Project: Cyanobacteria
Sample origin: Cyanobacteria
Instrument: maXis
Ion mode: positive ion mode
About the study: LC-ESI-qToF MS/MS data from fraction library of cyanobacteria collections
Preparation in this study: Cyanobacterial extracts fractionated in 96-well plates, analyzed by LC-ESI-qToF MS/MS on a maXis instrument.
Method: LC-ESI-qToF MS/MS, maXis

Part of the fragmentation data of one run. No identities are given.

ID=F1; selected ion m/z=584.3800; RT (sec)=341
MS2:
peak_mz: 584.3780 ab: 100
peak_mz: 581.2776 ab: 21
peak_mz: 327.2261 ab: 20
peak_mz: 582.4055 ab: 18
peak_mz: 539.3730 ab: 12
peak_mz: 313.1790 ab: 10
peak_mz: 582.2757 ab: 9
peak_mz: 179.1522 ab: 9
peak_mz: 264.1357 ab: 9
peak_mz: 521.2614 ab: 9

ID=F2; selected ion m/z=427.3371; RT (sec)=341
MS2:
peak_mz: 427.3330 ab: 100
peak_mz: 226.9493 ab: 22
peak_mz: 367.2596 ab: 19
peak_mz: 425.2843 ab: 19
peak_mz: 368.2595 ab: 17
peak_mz: 361.2676 ab: 13
peak_mz: 357.1576 ab: 12
peak_mz: 425.4142 ab: 12
peak_mz: 137.0628 ab: 11
peak_mz: 277.1234 ab: 11

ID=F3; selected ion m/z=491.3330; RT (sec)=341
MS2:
peak_mz: 491.3317 ab: 100
peak_mz: 489.3151 ab: 38
peak_mz: 489.8182 ab: 37
peak_mz: 265.1783 ab: 26
peak_mz: 367.2748 ab: 24
peak_mz: 361.1709 ab: 22
peak_mz: 475.3195 ab: 22
peak_mz: 383.1809 ab: 20
peak_mz: 165.0890 ab: 19
peak_mz: 451.8044 ab: 19

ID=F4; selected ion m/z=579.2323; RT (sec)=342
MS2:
peak_mz: 579.2310 ab: 100
peak_mz: 561.2305 ab: 23
peak_mz: 577.3691 ab: 21
peak_mz: 576.4247 ab: 12
peak_mz: 562.2244 ab: 12
peak_mz: 262.2213 ab: 10
peak_mz: 287.1624 ab: 10
peak_mz: 273.0173 ab: 9
peak_mz: 226.9472 ab: 9
peak_mz: 288.1650 ab: 9

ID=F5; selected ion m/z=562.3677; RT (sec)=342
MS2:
peak_mz: 513.3527 ab: 100
peak_mz: 562.3649 ab: 99
peak_mz: 514.3544 ab: 59
peak_mz: 559.3772 ab: 41
peak_mz: 560.4186 ab: 35
peak_mz: 515.3582 ab: 23
peak_mz: 234.1143 ab: 22
peak_mz: 321.2042 ab: 21
peak_mz: 233.1182 ab: 21
peak_mz: 560.3892 ab: 21

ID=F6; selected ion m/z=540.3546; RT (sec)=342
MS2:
peak_mz: 537.2753 ab: 100
peak_mz: 538.2792 ab: 35
peak_mz: 540.3557 ab: 24
peak_mz: 536.2739 ab: 12
peak_mz: 509.2769 ab: 11
peak_mz: 537.5814 ab: 7
peak_mz: 437.2585 ab: 6
peak_mz: 436.2498 ab: 6
peak_mz: 449.2149 ab: 6
peak_mz: 519.2609 ab: 5

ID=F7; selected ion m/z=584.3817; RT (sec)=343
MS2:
peak_mz: 584.3801 ab: 100
peak_mz: 581.2753 ab: 16
peak_mz: 327.2255 ab: 14
peak_mz: 582.3784 ab: 12
peak_mz: 548.3604 ab: 8
peak_mz: 581.3875 ab: 8
peak_mz: 540.8474 ab: 7
peak_mz: 451.2466 ab: 7
peak_mz: 549.2502 ab: 7
peak_mz: 581.2261 ab: 6

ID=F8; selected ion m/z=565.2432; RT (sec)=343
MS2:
peak_mz: 565.2430 ab: 100
peak_mz: 562.3654 ab: 33
peak_mz: 226.9510 ab: 19
peak_mz: 562.8690 ab: 18
peak_mz: 503.2426 ab: 12
peak_mz: 362.9238 ab: 11
peak_mz: 430.9155 ab: 11
peak_mz: 563.3611 ab: 10
peak_mz: 521.2508 ab: 9
peak_mz: 504.2414 ab: 7

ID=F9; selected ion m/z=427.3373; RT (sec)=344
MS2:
peak_mz: 427.3393 ab: 100
peak_mz: 226.9527 ab: 31
peak_mz: 367.2573 ab: 9
peak_mz: 131.0853 ab: 8
peak_mz: 146.1107 ab: 8
peak_mz: 410.3655 ab: 8
peak_mz: 216.9935 ab: 7
peak_mz: 311.2986 ab: 7
peak_mz: 385.2499 ab: 7
peak_mz: 425.3119 ab: 7

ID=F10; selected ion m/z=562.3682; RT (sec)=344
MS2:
peak_mz: 562.3668 ab: 100
peak_mz: 513.3575 ab: 85
peak_mz: 521.2560 ab: 53
peak_mz: 503.2417 ab: 51
peak_mz: 193.0857 ab: 47
peak_mz: 514.3606 ab: 44
peak_mz: 234.1199 ab: 24
peak_mz: 560.3735 ab: 23
peak_mz: 559.3719 ab: 22
peak_mz: 233.1163 ab: 20

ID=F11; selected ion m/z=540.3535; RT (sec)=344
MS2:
peak_mz: 537.2739 ab: 100
peak_mz: 540.3541 ab: 78
peak_mz: 538.2795 ab: 33
peak_mz: 537.5808 ab: 19
peak_mz: 536.2667 ab: 16
peak_mz: 538.5941 ab: 15
peak_mz: 537.8624 ab: 11
peak_mz: 378.2261 ab: 10
peak_mz: 200.9492 ab: 10
peak_mz: 267.1397 ab: 10

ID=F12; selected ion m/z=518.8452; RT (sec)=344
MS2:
peak_mz: 479.2664 ab: 100
peak_mz: 518.8429 ab: 93
peak_mz: 516.3939 ab: 36
peak_mz: 480.2736 ab: 28
peak_mz: 249.1519 ab: 25
peak_mz: 515.3837 ab: 24
peak_mz: 288.0670 ab: 23
peak_mz: 482.8081 ab: 23
peak_mz: 205.0854 ab: 23
peak_mz: 158.9637 ab: 21

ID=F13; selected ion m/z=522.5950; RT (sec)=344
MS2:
peak_mz: 522.5973 ab: 100
peak_mz: 479.2667 ab: 51
peak_mz: 480.2763 ab: 19
peak_mz: 518.8517 ab: 18
peak_mz: 519.3202 ab: 16
peak_mz: 520.5812 ab: 11
peak_mz: 481.2681 ab: 11
peak_mz: 355.2159 ab: 11
peak_mz: 489.3198 ab: 10
peak_mz: 250.1456 ab: 9

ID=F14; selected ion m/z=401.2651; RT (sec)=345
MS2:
peak_mz: 401.2647 ab: 100
peak_mz: 232.1423 ab: 64
peak_mz: 359.2170 ab: 15
peak_mz: 273.1479 ab: 13
peak_mz: 231.1350 ab: 12
peak_mz: 399.2293 ab: 10
peak_mz: 264.1343 ab: 8
peak_mz: 399.3073 ab: 8
peak_mz: 191.1035 ab: 8
peak_mz: 233.1475 ab: 7

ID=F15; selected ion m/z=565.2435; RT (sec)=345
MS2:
peak_mz: 565.2424 ab: 100
peak_mz: 503.2404 ab: 33
peak_mz: 563.3665 ab: 30
peak_mz: 562.8748 ab: 26
peak_mz: 562.3696 ab: 22
peak_mz: 504.2504 ab: 18
peak_mz: 521.2563 ab: 18
peak_mz: 362.9283 ab: 12
peak_mz: 493.2540 ab: 12
peak_mz: 537.2425 ab: 12

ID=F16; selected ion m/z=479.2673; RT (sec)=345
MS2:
peak_mz: 479.2655 ab: 100
peak_mz: 476.3404 ab: 10
peak_mz: 301.2121 ab: 8
peak_mz: 113.9117 ab: 7
peak_mz: 446.7676 ab: 7
peak_mz: 411.2084 ab: 7
peak_mz: 393.3380 ab: 7
peak_mz: 363.3302 ab: 7
peak_mz: 226.9471 ab: 7
peak_mz: 477.3549 ab: 7

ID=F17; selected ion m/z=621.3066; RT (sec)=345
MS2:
peak_mz: 621.3076 ab: 100
peak_mz: 535.2701 ab: 38
peak_mz: 536.2725 ab: 28
peak_mz: 619.4339 ab: 23
peak_mz: 537.2731 ab: 14
peak_mz: 584.3852 ab: 13
peak_mz: 357.1277 ab: 13
peak_mz: 533.2673 ab: 12
peak_mz: 197.1963 ab: 8
peak_mz: 393.1960 ab: 8

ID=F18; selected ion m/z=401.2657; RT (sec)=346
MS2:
peak_mz: 401.2659 ab: 100
peak_mz: 232.1425 ab: 21
peak_mz: 359.2191 ab: 11
peak_mz: 192.1089 ab: 9
peak_mz: 360.2211 ab: 7
peak_mz: 109.1010 ab: 7
peak_mz: 166.1009 ab: 5
peak_mz: 259.1301 ab: 4
peak_mz: 271.1592 ab: 4
peak_mz: 273.1572 ab: 4

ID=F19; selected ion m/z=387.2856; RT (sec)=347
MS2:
peak_mz: 387.2843 ab: 100
peak_mz: 385.2697 ab: 28
peak_mz: 385.2380 ab: 15
peak_mz: 252.8728 ab: 10
peak_mz: 252.1675 ab: 8
peak_mz: 346.7521 ab: 8
peak_mz: 185.8931 ab: 7
peak_mz: 142.9881 ab: 7
peak_mz: 289.1863 ab: 6
peak_mz: 385.3929 ab: 6

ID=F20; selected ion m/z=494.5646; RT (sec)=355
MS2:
peak_mz: 494.5648 ab: 100
peak_mz: 226.9511 ab: 9
peak_mz: 424.3481 ab: 7
peak_mz: 423.3453 ab: 7
peak_mz: 491.3347 ab: 5
peak_mz: 425.3508 ab: 4
peak_mz: 492.3356 ab: 4
peak_mz: 470.9595 ab: 3
peak_mz: 381.2865 ab: 3
peak_mz: 373.2268 ab: 3

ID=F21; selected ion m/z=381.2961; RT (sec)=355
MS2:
peak_mz: 381.2973 ab: 100
peak_mz: 249.1450 ab: 32
peak_mz: 379.2761 ab: 18
peak_mz: 379.1818 ab: 17
peak_mz: 109.0981 ab: 16
peak_mz: 243.9358 ab: 11
peak_mz: 360.2909 ab: 11
peak_mz: 237.1519 ab: 10
peak_mz: 239.2421 ab: 10
peak_mz: 285.1562 ab: 10

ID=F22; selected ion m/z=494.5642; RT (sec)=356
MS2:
peak_mz: 494.5656 ab: 100
peak_mz: 423.3444 ab: 5
peak_mz: 226.9520 ab: 3
peak_mz: 492.4165 ab: 3
peak_mz: 424.3517 ab: 2
peak_mz: 492.5515 ab: 2
peak_mz: 492.3451 ab: 2
peak_mz: 459.7893 ab: 2
peak_mz: 352.1097 ab: 2
peak_mz: 425.3390 ab: 2

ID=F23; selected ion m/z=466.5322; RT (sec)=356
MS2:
peak_mz: 466.5331 ab: 100
peak_mz: 293.2077 ab: 8
peak_mz: 242.2806 ab: 8
peak_mz: 137.0583 ab: 7
peak_mz: 177.0992 ab: 7
peak_mz: 367.2640 ab: 7
peak_mz: 232.1307 ab: 7
peak_mz: 256.2612 ab: 6
peak_mz: 431.2435 ab: 6
peak_mz: 408.2359 ab: 6

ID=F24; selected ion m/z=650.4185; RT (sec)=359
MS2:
peak_mz: 650.4191 ab: 100
peak_mz: 647.4485 ab: 23
peak_mz: 226.9529 ab: 22
peak_mz: 648.4709 ab: 18
peak_mz: 565.2458 ab: 17
peak_mz: 233.1175 ab: 13
peak_mz: 430.9123 ab: 13
peak_mz: 515.8862 ab: 13
peak_mz: 613.7111 ab: 12
peak_mz: 478.8361 ab: 11

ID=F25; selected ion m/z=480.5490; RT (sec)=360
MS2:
peak_mz: 480.5536 ab: 100
peak_mz: 441.3110 ab: 13
peak_mz: 305.1207 ab: 13
peak_mz: 167.1436 ab: 13
peak_mz: 231.1397 ab: 12
peak_mz: 435.1654 ab: 12
peak_mz: 477.4764 ab: 12
peak_mz: 371.1754 ab: 11
peak_mz: 435.1986 ab: 11
peak_mz: 201.1114 ab: 11

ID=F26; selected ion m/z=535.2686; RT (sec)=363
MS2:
peak_mz: 535.2736 ab: 100
peak_mz: 533.2522 ab: 31
peak_mz: 533.3383 ab: 26
peak_mz: 249.1465 ab: 22
peak_mz: 507.2769 ab: 17
peak_mz: 361.2717 ab: 16
peak_mz: 447.2161 ab: 13
peak_mz: 448.2798 ab: 13
peak_mz: 491.3874 ab: 11
peak_mz: 506.2335 ab: 10

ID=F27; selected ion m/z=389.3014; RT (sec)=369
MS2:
peak_mz: 348.3242 ab: 100
peak_mz: 389.3055 ab: 42
peak_mz: 349.3301 ab: 15
peak_mz: 386.4075 ab: 9
peak_mz: 239.0227 ab: 7
peak_mz: 361.0855 ab: 7
peak_mz: 387.2630 ab: 6
peak_mz: 386.3647 ab: 5
peak_mz: 252.8734 ab: 5

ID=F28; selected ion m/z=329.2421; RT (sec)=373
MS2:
peak_mz: 329.2423 ab: 100
peak_mz: 327.3427 ab: 21
peak_mz: 326.3391 ab: 10
peak_mz: 327.1923 ab: 7
peak_mz: 272.1302 ab: 6
peak_mz: 163.0778 ab: 5
peak_mz: 181.1185 ab: 5
peak_mz: 256.2639 ab: 5
peak_mz: 107.9652 ab: 4
peak_mz: 327.0530 ab: 4

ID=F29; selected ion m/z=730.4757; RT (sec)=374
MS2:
peak_mz: 730.4756 ab: 100
peak_mz: 728.4977 ab: 35
peak_mz: 320.8593 ab: 24
peak_mz: 695.9498 ab: 22
peak_mz: 727.9988 ab: 22
peak_mz: 687.4424 ab: 21
peak_mz: 694.4392 ab: 19
peak_mz: 226.9495 ab: 18
peak_mz: 592.8055 ab: 17
peak_mz: 686.4426 ab: 15

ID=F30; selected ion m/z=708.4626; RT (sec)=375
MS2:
peak_mz: 708.4632 ab: 100
peak_mz: 705.5059 ab: 11
peak_mz: 706.4837 ab: 9
peak_mz: 158.9648 ab: 7
peak_mz: 226.9482 ab: 6
peak_mz: 701.1376 ab: 5
peak_mz: 672.9370 ab: 5
peak_mz: 550.6862 ab: 5
peak_mz: 387.2166 ab: 4
peak_mz: 683.4109 ab: 4
